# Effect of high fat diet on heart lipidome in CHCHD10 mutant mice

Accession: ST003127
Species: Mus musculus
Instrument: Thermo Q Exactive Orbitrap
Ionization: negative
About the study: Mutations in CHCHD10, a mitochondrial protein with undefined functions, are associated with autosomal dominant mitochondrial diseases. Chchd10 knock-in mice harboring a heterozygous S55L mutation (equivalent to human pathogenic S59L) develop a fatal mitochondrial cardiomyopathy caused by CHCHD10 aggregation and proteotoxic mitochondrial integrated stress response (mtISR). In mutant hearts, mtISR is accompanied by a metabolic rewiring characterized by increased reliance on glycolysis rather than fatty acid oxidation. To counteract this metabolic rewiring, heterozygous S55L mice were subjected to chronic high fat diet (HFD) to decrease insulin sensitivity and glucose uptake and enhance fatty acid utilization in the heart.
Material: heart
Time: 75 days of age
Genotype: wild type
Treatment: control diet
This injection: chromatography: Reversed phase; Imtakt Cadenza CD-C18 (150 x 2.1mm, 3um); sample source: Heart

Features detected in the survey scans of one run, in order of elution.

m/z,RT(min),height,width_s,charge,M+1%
1547.9826,6.18,1.9e5,8,1,93
654.3108,6.18,1.4e5,7,-,-
1520.9614,6.18,1.3e5,5,-,-
1187.6133,6.18,1.2e5,7,1,96
584.3205,6.18,1.2e5,8,-,-
376.2523,6.18,1.0e5,8,-,-
541.2783,6.18,8.9e4,8,-,-
624.2913,6.20,5.4e5,10,-,-
670.2881,6.20,5.1e5,10,1,35
1025.6341,6.20,3.9e5,8,1,63
1165.6192,6.20,2.4e5,8,1,52
255.2325,6.20,2.1e5,8,-,-
523.3043,6.20,1.6e5,8,-,-
1155.6194,6.20,1.4e5,8,-,-
681.4100,6.20,1.3e5,8,-,-
1171.6379,6.22,2.9e5,8,1,63
1119.6249,6.22,2.8e5,9,1,101
688.2608,6.22,2.6e5,9,-,-
685.2546,6.22,2.3e5,9,-,-
660.2893,6.22,2.1e5,13,1,40
1466.9708,6.22,1.5e5,75,-,-
834.5315,6.22,1.2e5,12,-,-
1023.6409,6.22,1.2e5,5,-,-
690.2561,6.22,1.0e5,8,-,-
676.3052,6.24,5.0e5,12,1,33
598.2880,6.24,2.5e5,10,-,-
692.2799,6.24,1.6e5,8,-,-
738.2763,6.24,1.3e5,6,-,-
515.3780,6.24,1.3e5,7,-,-
744.2930,6.24,1.1e5,12,-,-
1266.9833,6.24,1.1e5,55,-,-
626.3088,6.24,8.8e4,14,-,-
354.1897,6.24,8.2e4,6,-,-
1134.5807,6.24,7.2e4,7,-,-
1564.0535,6.26,1.7e5,3,-,-
337.1995,6.26,1.2e5,5,-,-
728.2751,6.26,7.4e4,6,-,-
1136.7092,6.28,3.2e5,6,1,64
325.2745,6.28,1.9e5,12,-,-
1153.6947,6.28,1.0e5,5,-,-
435.2513,6.28,7.0e4,15,-,-
615.3503,6.28,6.6e4,7,-,-
309.1708,6.28,5.6e4,6,-,-
625.3611,6.29,3.2e5,8,-,-
709.3652,6.29,2.2e5,8,-,-
553.3254,6.29,2.1e5,6,-,-
703.3497,6.29,1.1e5,8,-,-
631.3485,6.29,1.1e5,3,-,-
1590.0675,6.29,8.9e4,5,-,-
1118.7722,6.29,8.3e4,3,-,-
512.3621,6.29,7.8e4,8,-,-
1051.6506,6.29,7.6e4,6,-,-
1131.6722,6.29,7.5e4,7,-,-
321.2101,6.29,7.1e4,9,-,-
1114.6524,6.29,6.1e4,9,-,-
571.3768,6.29,5.9e4,6,-,-
593.3043,6.31,5.0e5,16,1,24
1101.7820,6.31,4.5e5,7,1,54
484.3310,6.31,4.0e5,7,-,-
563.3617,6.31,3.9e5,9,1,33
497.2883,6.31,3.7e5,8,1,32
1162.7255,6.31,3.3e5,7,1,47
1006.6857,6.31,2.6e5,6,1,53
657.3514,6.31,1.9e5,7,-,-
694.9934,6.31,1.6e5,44,-,-
658.3685,6.31,1.5e5,8,-,-
1013.7295,6.31,1.3e5,6,-,-
1146.6525,6.31,8.8e4,7,-,-
288.2919,6.31,8.1e4,5,-,-
721.3210,6.31,7.0e4,7,-,-
1166.9903,6.31,6.3e4,5,-,-
592.3620,6.33,6.3e5,8,1,32
556.3180,6.33,5.8e5,9,-,-
548.3012,6.33,5.0e5,9,1,22
618.3179,6.33,4.5e5,9,-,-
1155.6807,6.33,2.8e5,7,1,65
521.2828,6.33,2.6e5,6,1,40
599.2976,6.33,2.4e5,7,-,-
691.0003,6.33,1.7e5,70,-,-
686.3043,6.33,1.4e5,9,-,-
1111.7281,6.33,1.3e5,5,1,75
693.3474,6.33,1.3e5,6,-,-
606.3418,6.33,1.1e5,6,-,-
1230.7084,6.33,1.0e5,5,-,-
1169.7702,6.33,1.0e5,6,-,-
529.2950,6.33,9.9e4,8,-,-
463.2834,6.33,9.9e4,8,-,-
1104.6833,6.33,9.3e4,7,-,-
640.3702,6.33,8.4e4,8,-,-
764.2917,6.33,8.3e4,12,-,-
719.3143,6.33,8.2e4,10,-,-
1146.7087,6.33,6.8e4,6,-,-
777.3516,6.33,6.6e4,7,-,-
707.4250,6.33,6.3e4,7,-,-
753.2792,6.33,6.0e4,5,-,-
650.3068,6.35,2.1e5,10,-,-
696.3042,6.35,1.6e5,10,1,67
483.2894,6.35,1.2e5,6,1,34
597.2826,6.35,1.1e5,6,-,-
712.2756,6.35,7.6e4,7,-,-
1223.6671,6.35,7.0e4,7,-,-
1077.6653,6.35,6.4e4,6,-,-
980.6700,6.37,5.1e5,8,1,54
702.3209,6.37,3.4e5,10,1,28
519.2659,6.37,2.3e5,8,-,-
651.3260,6.37,1.6e5,10,1,29
936.5750,6.37,1.2e5,5,-,-
624.3062,6.37,1.0e5,7,-,-
711.2717,6.37,7.6e4,9,-,-
716.2741,6.37,6.2e4,6,-,-
610.3725,6.37,6.2e4,8,-,-
947.6107,6.39,3.5e5,9,1,57
665.3602,6.39,2.9e5,10,1,44
1041.6133,6.39,2.8e5,7,1,65
1048.6575,6.39,1.3e5,15,1,63
1015.5971,6.39,1.3e5,6,1,47
255.2320,6.39,1.1e5,10,-,-
600.3232,6.39,1.0e5,8,-,-
593.2064,6.39,9.0e4,7,-,-
718.2943,6.39,6.9e4,7,-,-
1031.5796,6.39,6.6e4,5,-,-
1502.0150,6.39,5.5e4,5,-,-
905.5640,6.41,6.5e5,7,1,57
588.2531,6.41,4.3e5,8,1,32
927.5462,6.41,3.3e5,7,1,46
582.2361,6.41,2.0e5,7,1,34
536.2380,6.41,1.9e5,7,-,-
510.2366,6.41,1.5e5,6,-,-
572.2369,6.41,1.3e5,9,-,-
650.2235,6.41,1.0e5,8,-,-
604.2269,6.41,9.9e4,7,-,-
1109.6020,6.41,8.9e4,6,1,67
1058.6022,6.41,7.3e4,7,-,-
552.2030,6.41,6.6e4,9,-,-
687.3064,6.41,6.5e4,10,-,-
553.2303,6.41,6.3e4,7,-,-
448.2832,6.41,6.1e4,6,-,-
943.5198,6.41,5.7e4,5,-,-
597.2010,6.41,5.6e4,7,-,-
550.2557,6.43,2.7e5,8,1,36
656.2404,6.43,1.3e5,6,-,-
605.2442,6.43,8.1e4,8,-,-
1072.6045,6.43,6.9e4,5,-,-
690.0047,6.45,5.6e4,32,-,-
295.2276,6.47,5.4e5,8,1,18
938.6241,6.49,4.4e5,7,1,47
393.2412,6.49,3.5e5,12,1,23
1006.6859,6.49,3.2e5,8,1,55
960.6051,6.49,2.3e5,7,1,40
582.3415,6.49,1.6e5,8,-,-
689.3003,6.49,1.1e5,10,-,-
637.2863,6.49,1.0e5,7,-,-
1013.7297,6.49,1.0e5,8,-,-
586.2891,6.49,8.2e4,10,-,-
447.0919,6.51,4.2e5,7,1,28
574.3166,6.51,3.1e5,7,1,27
489.2770,6.51,2.6e5,7,1,39
931.5793,6.51,2.4e5,8,1,27
615.2956,6.51,2.2e5,8,1,31
569.2966,6.51,2.1e5,8,-,-
543.2959,6.51,1.7e5,8,-,-
605.2967,6.51,1.7e5,8,-,-
552.3184,6.51,1.4e5,7,-,-
585.2622,6.51,1.1e5,7,-,-
531.3469,6.51,9.8e4,9,-,-
584.3581,6.51,8.2e4,9,-,-
658.5021,6.51,8.0e4,7,-,-
1074.6726,6.51,7.9e4,7,1,62
638.3033,6.51,7.9e4,8,-,-
1009.6393,6.51,6.8e4,5,-,-
558.3236,6.51,5.6e4,10,-,-
993.6648,6.53,4.9e5,6,1,57
621.3121,6.53,4.7e5,8,1,30
583.3142,6.53,3.6e5,7,1,25
401.0862,6.53,3.4e5,7,1,17
999.6421,6.53,2.0e5,8,1,83
970.6767,6.53,1.8e5,6,-,-
626.2653,6.53,1.4e5,7,1,27
1054.6073,6.53,1.4e5,6,1,63
963.6316,6.53,1.3e5,6,-,-
329.0468,6.53,1.3e5,7,-,-
1002.5948,6.53,1.2e5,5,-,-
1061.6514,6.53,1.1e5,6,-,-
288.2918,6.53,9.5e4,7,-,-
953.5611,6.53,8.4e4,7,-,-
633.2683,6.53,7.6e4,9,-,-
265.1479,6.53,6.3e4,42,-,-
319.2274,6.53,6.1e4,10,-,-
1122.5937,6.53,5.9e4,8,-,-
610.2018,6.53,5.6e4,7,-,-
592.3616,6.55,5.1e5,9,-,-
979.5770,6.55,4.3e5,7,1,51
608.2524,6.55,2.9e5,9,-,-
281.2478,6.55,1.4e5,9,-,-
676.2391,6.55,1.3e5,8,-,-
619.2214,6.55,1.2e5,8,-,-
1047.5646,6.55,1.2e5,6,-,-
1071.5989,6.55,1.1e5,5,-,-
483.3248,6.55,9.0e4,6,-,-
579.2456,6.55,9.0e4,8,-,-
631.2604,6.55,8.8e4,16,-,-
568.2629,6.55,7.8e4,5,-,-
439.2728,6.55,7.7e4,8,-,-
478.0178,6.55,6.3e4,6,-,-
626.2247,6.55,6.2e4,13,-,-
576.2710,6.57,3.8e5,8,1,23
614.2686,6.57,3.8e5,12,1,23
562.2537,6.57,2.3e5,9,-,-
536.2531,6.57,1.5e5,10,-,-
578.2185,6.57,1.1e5,9,-,-
623.2180,6.57,8.2e4,7,-,-
650.9491,6.57,6.7e4,10,-,-
541.2899,6.57,5.8e4,7,-,-
231.9315,6.59,2.6e5,29,-,-
964.6780,6.59,1.8e5,5,1,44
598.2528,6.59,1.4e5,13,-,-
670.3205,6.59,5.9e4,5,-,-
464.3146,6.60,4.9e5,8,1,21
1100.6029,6.60,3.8e5,6,1,43
957.6333,6.60,2.8e5,7,1,76
594.3440,6.60,2.6e5,7,-,-
1107.6470,6.60,2.0e5,7,1,54
1078.6602,6.60,1.9e5,6,1,44
1085.6649,6.60,1.7e5,5,1,53
1078.6132,6.60,1.7e5,7,1,54
514.3065,6.60,1.4e5,8,-,-
682.2560,6.60,1.3e5,10,-,-
1025.6177,6.60,1.0e5,5,1,67
698.2383,6.60,9.9e4,9,-,-
567.3242,6.60,8.2e4,7,-,-
608.2963,6.60,6.4e4,7,-,-
1095.6549,6.60,5.7e4,8,-,-
592.3239,6.62,5.1e5,9,1,31
735.2956,6.62,2.9e5,8,1,30
1199.6478,6.62,2.4e5,6,1,63
580.3615,6.62,1.4e5,7,1,23
729.2787,6.62,1.4e5,8,1,44
576.3078,6.62,1.3e5,8,-,-
1221.6290,6.62,1.1e5,7,1,93
630.2418,6.62,1.1e5,12,-,-
660.3115,6.62,1.1e5,11,-,-
758.4238,6.62,9.6e4,7,1,58
699.2441,6.62,8.6e4,8,-,-
752.2850,6.62,7.6e4,8,-,-
568.3262,6.62,6.7e4,8,-,-
609.2547,6.62,6.6e4,14,-,-
654.2935,6.62,5.6e4,5,-,-
695.4282,6.64,2.3e5,9,1,48
437.2458,6.64,1.3e5,7,1,35
683.2827,6.64,1.2e5,15,-,-
803.2831,6.64,1.1e5,9,1,23
751.2692,6.64,7.3e4,9,-,-
797.2663,6.64,6.7e4,7,-,-
731.4033,6.64,6.7e4,8,-,-
645.3354,6.64,6.6e4,7,-,-
701.2456,6.64,6.0e4,9,-,-
942.1033,6.64,5.9e4,5,-,-
684.2983,6.66,3.3e5,9,1,31
719.2793,6.66,1.3e5,9,1,39
657.2799,6.66,1.1e5,8,1,41
557.3628,6.66,1.1e5,9,1,40
511.3044,6.66,9.5e4,8,1,43
595.3193,6.68,3.4e5,9,1,31
681.2966,6.70,2.2e5,8,1,38
671.2676,6.72,1.3e5,8,1,43
459.2943,6.72,7.4e4,23,1,30
492.3098,6.74,6.7e4,8,-,-
537.3204,6.74,6.4e4,8,-,-
390.2686,6.76,6.1e5,7,1,23
618.3397,6.76,7.2e4,10,1,40
543.3414,6.76,7.1e4,10,1,22
485.3068,6.76,5.9e4,8,1,29
548.3017,6.78,4.9e5,10,1,29
504.3098,6.78,2.7e5,13,1,26
521.2827,6.78,1.8e5,7,1,32
689.3232,6.78,1.0e5,8,-,-
571.3370,6.78,9.5e4,8,1,34
599.3004,6.78,6.4e4,7,1,42
531.3105,6.78,6.2e4,10,-,-
690.3238,6.80,7.8e4,8,1,27
618.3781,6.82,6.3e4,8,1,36
593.3407,6.84,1.7e5,10,-,-
603.3690,6.84,5.6e4,10,1,28
620.3587,6.88,4.9e5,10,1,31
580.3622,6.88,1.6e5,10,1,36
931.6169,6.88,6.1e4,8,1,69
657.2382,6.88,6.0e4,11,-,-
552.3674,6.90,5.7e5,8,1,31
572.2585,6.90,5.4e5,10,1,30
895.5567,6.90,3.8e5,7,1,51
556.2430,6.90,2.3e5,10,1,26
634.2290,6.90,1.4e5,8,1,19
588.2324,6.90,1.2e5,10,-,-
963.5436,6.90,9.5e4,7,1,44
537.2351,6.90,8.6e4,10,1,29
577.2119,6.90,8.2e4,10,-,-
918.9907,6.90,6.4e4,7,-,-
993.5336,6.90,6.2e4,6,1,36
581.2042,6.90,5.6e4,10,1,22
873.5747,6.92,5.6e5,7,1,51
579.2918,6.92,3.1e5,8,1,33
534.2609,6.92,2.9e5,10,1,27
566.2415,6.92,2.4e5,7,1,20
520.2448,6.92,2.1e5,8,-,-
494.2423,6.92,1.9e5,10,1,27
640.2464,6.92,1.8e5,10,1,21
948.5948,6.92,1.6e5,7,1,52
589.2505,6.92,1.4e5,10,1,19
970.5773,6.92,1.3e5,7,1,68
596.2826,6.92,1.2e5,10,1,36
656.2195,6.92,8.8e4,8,-,-
647.2799,6.92,8.5e4,10,1,40
562.2280,6.92,7.5e4,16,1,29
536.2081,6.92,7.4e4,10,1,36
980.5338,6.92,6.6e4,7,1,54
956.1205,6.94,8.4e4,7,-,-
624.2294,6.94,7.2e4,10,1,31
647.3509,7.00,8.3e4,11,1,47
547.2984,7.02,2.1e5,10,-,-
899.5906,7.02,1.1e5,7,1,54
283.2642,7.02,7.6e4,10,1,18
549.2955,7.02,7.2e4,8,1,33
921.5719,7.02,7.1e4,8,1,59
625.3132,7.02,7.0e4,13,-,-
534.2817,7.04,9.4e4,10,1,30
547.2774,7.06,4.6e5,10,1,26
560.2768,7.06,1.8e5,8,1,26
925.6067,7.06,1.7e5,7,1,58
582.2590,7.06,1.3e5,10,1,35
666.2622,7.06,1.3e5,10,1,33
660.2452,7.06,8.8e4,10,1,28
598.2742,7.08,3.5e5,10,1,27
309.2801,7.08,1.8e5,8,1,23
947.5881,7.08,1.4e5,8,-,-
498.3804,7.08,1.4e5,8,1,30
520.2586,7.08,1.4e5,10,-,-
546.2607,7.08,1.2e5,10,-,-
592.2578,7.08,1.2e5,11,1,29
615.2660,7.08,1.0e5,10,1,32
438.3003,7.08,9.9e4,7,1,22
614.2481,7.08,8.4e4,8,-,-
650.2457,7.08,5.9e4,8,-,-
271.2282,7.16,3.9e5,9,1,20
437.2578,7.16,1.1e5,7,1,27
492.3102,7.16,1.0e5,10,1,25
508.3412,7.16,7.5e4,9,-,-
636.3505,7.18,2.7e5,9,1,36
585.3527,7.18,1.6e5,9,1,30
704.3381,7.18,9.6e4,9,1,34
558.3345,7.18,6.8e4,9,1,31
464.3168,7.20,1.4e5,7,1,28
550.3177,7.22,6.3e5,9,1,29
523.2985,7.22,2.2e5,9,-,-
487.3218,7.22,9.3e4,7,1,25
533.3273,7.22,8.6e4,9,1,30
525.2946,7.22,7.5e4,9,-,-
594.3788,7.26,2.1e5,9,1,35
613.3369,7.26,5.5e4,9,1,39
626.3489,7.32,9.7e4,9,1,38
371.2918,7.32,9.2e4,10,1,19
388.2823,7.32,6.7e4,7,1,21
576.3325,7.40,5.1e5,6,1,30
551.3105,7.40,1.0e5,5,-,-
789.3129,7.40,7.3e4,4,-,-
653.3412,7.42,4.0e5,17,-,-
626.3201,7.42,3.5e5,16,-,-
549.3135,7.42,2.3e5,6,-,-
766.3076,7.42,2.0e5,16,1,44
365.2305,7.42,1.7e5,8,1,22
1244.6864,7.42,1.4e5,14,1,64
820.6075,7.42,1.2e5,5,-,-
756.3077,7.42,1.0e5,16,-,-
382.2212,7.42,1.0e5,7,-,-
781.2735,7.42,9.1e4,15,-,-
773.3281,7.42,7.8e4,20,-,-
1176.6988,7.44,3.1e5,12,-,-
627.3271,7.44,2.3e5,12,-,-
709.4411,7.44,1.4e5,14,-,-
755.2971,7.44,1.1e5,13,-,-
1166.6722,7.44,9.1e4,12,-,-
1212.6864,7.44,8.4e4,10,-,-
1227.7003,7.46,4.0e5,12,-,-
513.3368,7.46,2.6e5,7,1,24
608.3561,7.46,1.8e5,7,1,40
612.3881,7.46,1.6e5,10,1,27
450.2992,7.46,1.4e5,9,-,-
568.7089,7.46,1.4e5,7,-,-
283.2638,7.46,1.3e5,7,-,-
294.1788,7.46,9.4e4,5,-,-
668.2874,7.46,8.8e4,9,-,-
1465.9687,7.48,4.0e5,169,-,-
568.0077,7.48,1.6e5,12,-,-
1190.6437,7.48,1.5e5,8,1,62
656.3775,7.48,1.1e5,10,-,-
1233.6510,7.48,8.9e4,8,-,-
1108.7151,7.50,6.6e5,10,1,54
652.3234,7.50,5.3e5,14,-,-
698.3197,7.50,5.2e5,12,1,24
1081.6968,7.50,4.3e5,8,1,57
1143.6945,7.50,4.1e5,8,1,46
